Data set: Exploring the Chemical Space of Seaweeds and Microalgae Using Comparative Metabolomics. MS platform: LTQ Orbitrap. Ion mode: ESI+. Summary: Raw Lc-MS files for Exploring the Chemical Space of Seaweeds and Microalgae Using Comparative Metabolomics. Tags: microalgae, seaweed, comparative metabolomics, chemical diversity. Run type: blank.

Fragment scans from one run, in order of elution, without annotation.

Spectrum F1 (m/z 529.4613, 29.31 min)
strong (>30%): 417.3348 399.3242 487.4494
medium (5-30%): 219.1737 418.3381 259.1685 488.4530 400.3276 273.8183 206.0197 473.3979
weak (<5%): 357.3148 205.1213 179.0698 273.1839 381.3146

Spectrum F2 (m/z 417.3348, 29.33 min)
strong (>30%): 399.3242
medium (5-30%): 273.8187 206.0276 206.0194 381.3146 273.1835
weak (<5%): 315.2303 259.1685 202.2204 217.1214 149.0597 287.2004 231.1374 245.1532 400.3287 195.1373 284.0790 161.9863 357.3130 107.0488 195.1013

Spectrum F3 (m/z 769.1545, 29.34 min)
strong (>30%): 417.0386 415.0411 416.0444
medium (5-30%): 273.8183 206.0241 391.2829 647.9151
weak (<5%): 473.1015 202.2229 449.9419 284.0774 205.9381 206.1114 253.0924

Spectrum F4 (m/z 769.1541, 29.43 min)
strong (>30%): 417.0388 415.0413 416.0440
medium (5-30%): 206.0221 391.2830 473.1024 647.9136 202.2224
weak (<5%): 273.8178 206.1082 373.0832 205.9374 418.2648 750.5090 265.9303 272.3367 391.3162 273.0523 228.9155 271.7667 272.7292 439.0924 374.7484 621.4051 391.2402

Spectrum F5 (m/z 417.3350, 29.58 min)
strong (>30%): 399.3245
medium (5-30%): 273.8185 206.0207 195.1377 381.3155 284.0794
weak (<5%): 202.2229 206.0070 259.1679 205.9351 131.0508 206.0342 190.1941

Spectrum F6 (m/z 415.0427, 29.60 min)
strong (>30%): 172.1151 229.9724 286.0345 413.3225 273.8184 206.0193
medium (5-30%): 208.0751 116.0526 339.0970 128.1432 202.2219 173.1178 284.0782 252.9872 264.1039 205.9335 199.9792 195.1370 287.2968 263.1530 209.0757 271.8497 278.2403 278.9234 397.2166 323.8459 397.2928 239.7711

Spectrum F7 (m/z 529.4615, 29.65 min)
strong (>30%): 417.3351 487.4495 399.3244
medium (5-30%): 219.1737 259.1685 206.0205 357.3137 473.3974
weak (<5%): 179.0698 381.3132 391.2828 315.2322 245.1527 301.2151 287.1997 203.1423

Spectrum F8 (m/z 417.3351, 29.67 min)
strong (>30%): 399.3246
medium (5-30%): 273.8185 206.0218 206.0119 195.1374 202.2212
weak (<5%): 253.0951 217.1207 287.2002 284.0784 357.3156 206.1076 107.0483 315.2318 274.0971

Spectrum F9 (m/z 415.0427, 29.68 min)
strong (>30%): 172.1151 229.9725 286.0346 273.8185 413.3221 206.0186
medium (5-30%): 339.0983 116.0528 128.1432 208.0752 195.1378 284.0774 202.2254 252.9880 173.1193 264.1040 195.1018 205.9323 253.0921 206.1031 340.0939 195.0875 301.1374 263.1534 339.3421 101.0774 348.9575 302.9401

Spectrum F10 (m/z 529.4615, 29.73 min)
strong (>30%): 417.3351 487.4496 399.3244
medium (5-30%): 219.1738 259.1686 206.0193 473.3982
weak (<5%): 357.3136 301.2152 381.3138 273.1843 245.1525 315.2306 205.1216 179.0700 287.1997 391.2824

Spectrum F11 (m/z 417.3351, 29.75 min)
strong (>30%): 399.3246 273.8185
medium (5-30%): 206.0281 195.1377 245.1525 284.0797 202.2245 206.0075
weak (<5%): 206.1140 301.2154 195.1021 206.0408 205.9236 399.4261 256.0640 315.2288 205.9426 253.1030 116.9832 377.8986 203.8553 199.9867 357.2810 107.0488 133.0469

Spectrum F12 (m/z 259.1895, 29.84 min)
strong (>30%): 259.1895 203.1271
medium (5-30%): 206.0268 185.1166
weak (<5%): 202.2238 89.8771 205.9401 113.0222 232.2529 206.1123 253.1077 199.9864 106.9993

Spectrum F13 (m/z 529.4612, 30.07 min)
strong (>30%): 417.3345 399.3239 487.4489
medium (5-30%): 219.1734 418.3380 259.1682 488.4526 400.3276 273.8181 473.3970 206.0240 357.3137
weak (<5%): 205.1214 179.0696 287.1992 381.3138 301.2144 315.2307

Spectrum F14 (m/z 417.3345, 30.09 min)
strong (>30%): 399.3239
medium (5-30%): 273.8181 206.0271 381.3141 400.3269 245.1526 202.2205
weak (<5%): 217.1223 273.1847 301.2147 206.0180 284.0788 206.1126 315.2310 357.3131 287.2005

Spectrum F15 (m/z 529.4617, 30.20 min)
strong (>30%): 417.3350 399.3245 487.4496
medium (5-30%): 219.1737 418.3384 259.1685 488.4534 400.3282 473.3971 206.0240
weak (<5%): 287.1998 357.3143 315.2313 301.2155 381.3142 205.1221 179.0699 273.1848

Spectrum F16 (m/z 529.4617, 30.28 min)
strong (>30%): 417.3347 487.4491 399.3241
medium (5-30%): 219.1735 259.1682 273.8179 206.0297 473.3972 357.3136 381.3138
weak (<5%): 205.1216 245.1524 287.1992 301.2151 179.0702 273.1842 391.2845

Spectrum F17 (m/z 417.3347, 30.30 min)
strong (>30%): 399.3242
medium (5-30%): 273.8180 206.0316 195.1371 202.2229 357.3145 287.2001
weak (<5%): 264.1032 284.0786 259.1676 245.1531 273.1824 206.1169 301.2159 161.9875 329.2455 349.9406 149.0598 384.9130 357.7664 202.1226 274.9145 321.3905 253.1046 302.2051

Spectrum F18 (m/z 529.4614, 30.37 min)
strong (>30%): 417.3347 487.4490 399.3239
medium (5-30%): 219.1734 259.1683 473.3971 273.8181 206.0313 357.3133
weak (<5%): 205.1214 179.0697 381.3134 287.1989 273.1839 315.2309 245.1521 203.1421 301.2155

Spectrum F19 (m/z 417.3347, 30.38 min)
strong (>30%): 399.3240
medium (5-30%): 273.8180 206.0334 202.2219 284.0783 179.0694
weak (<5%): 287.1986 301.2139 357.3122 273.1844 259.1675 253.1074 195.1373 265.9408 199.9842 264.1032

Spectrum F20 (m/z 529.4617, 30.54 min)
strong (>30%): 417.3349 399.3243 487.4492
medium (5-30%): 219.1737 418.3383 488.4529 259.1684 400.3277 273.8182 473.3971 206.0296 357.3138
weak (<5%): 381.3145 205.1222 245.1530 179.0696 301.2152 287.1998 273.1833

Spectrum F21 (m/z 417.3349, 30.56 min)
strong (>30%): 399.3242
medium (5-30%): 273.8182 206.0295 400.3262 357.3136 195.1376 381.3152
weak (<5%): 329.2463 284.0785 301.2149 273.1843 179.0696 202.2228 245.1525 205.9442

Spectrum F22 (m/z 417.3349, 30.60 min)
strong (>30%): 399.3242
medium (5-30%): 273.8183 206.0349 206.0254 381.3130 301.2153
weak (<5%): 400.3287 202.2229 195.1370 273.1833 206.0508 284.0779 264.1035 259.1672 253.0998 217.1206 205.9487 193.0849

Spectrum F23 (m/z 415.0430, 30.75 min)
strong (>30%): 229.9722 172.1151 286.0346 206.0286 413.3221
medium (5-30%): 116.0527 339.0975 128.1432 273.8200 208.0749 253.0981 271.8372 202.2236 206.1144 161.9815 263.1532 199.9778 205.9426 272.3024 396.8418 302.1956 284.0788 272.0961 272.1436 195.1001 195.1374 252.9872 166.8092

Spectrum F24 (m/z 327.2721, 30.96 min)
strong (>30%): 250.9993 159.0835 109.1010 206.0266
medium (5-30%): 174.9918 219.1770 202.2256 201.1664 206.1122 273.8197 273.0535 272.3170 272.1747 89.8780 272.2967 284.0789 197.0784 272.2154 205.9399 309.2424 253.0907 265.9181 161.9770 263.2344 176.8603 133.8656 172.1151 233.8372

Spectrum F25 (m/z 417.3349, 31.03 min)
strong (>30%): 399.3242
medium (5-30%): 273.8179 206.0333 206.0238 284.0769 202.2231 287.2007 206.0497
weak (<5%): 315.2309 195.1369 259.1692 381.3144 161.9766 206.0161 265.9016 179.0698 231.1374 264.1047 253.0882 273.1835 357.3129 123.9918 252.0922 323.9712 366.0258

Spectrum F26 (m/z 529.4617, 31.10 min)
strong (>30%): 417.3350 487.4495 399.3244 219.1737
medium (5-30%): 259.1684 473.3986 273.8185 206.0301 357.3143 381.3142
weak (<5%): 301.2157 205.1215 179.0699 287.1999 217.1222 231.1369 391.2825 245.1528

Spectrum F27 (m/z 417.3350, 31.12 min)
strong (>30%): 399.3244
medium (5-30%): 273.8182 206.0338 381.3141 206.0242 202.2229
weak (<5%): 284.0771 253.0891 206.0507 259.1681 357.3138 195.1378 179.0698 245.1534 264.1043 199.9717

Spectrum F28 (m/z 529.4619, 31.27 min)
strong (>30%): 417.3351 399.3245 487.4497
medium (5-30%): 219.1739 259.1685 418.3384 488.4534 400.3281 473.3981 273.8183 206.0319 357.3139
weak (<5%): 205.1217 273.1837 381.3147 179.0697 287.1999 220.1768 315.2315 203.1424

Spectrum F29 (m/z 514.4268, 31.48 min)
strong (>30%): 262.1428
medium (5-30%): 273.8184 206.0806 206.0344 263.1459 202.1221 458.3621 514.4251
weak (<5%): 246.1112 247.1191 284.0782 195.1382 188.0704 202.2244 161.9823

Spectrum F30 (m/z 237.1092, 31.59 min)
strong (>30%): 179.0674 206.0354
medium (5-30%): 202.2207 206.1216 89.8760 161.9758 199.9691 83.0492 153.0452 122.1334 215.9094 211.1562 213.7619 164.9594 198.8169 104.0986 188.0818 171.8581 165.2057 143.8317 188.0853 107.1168
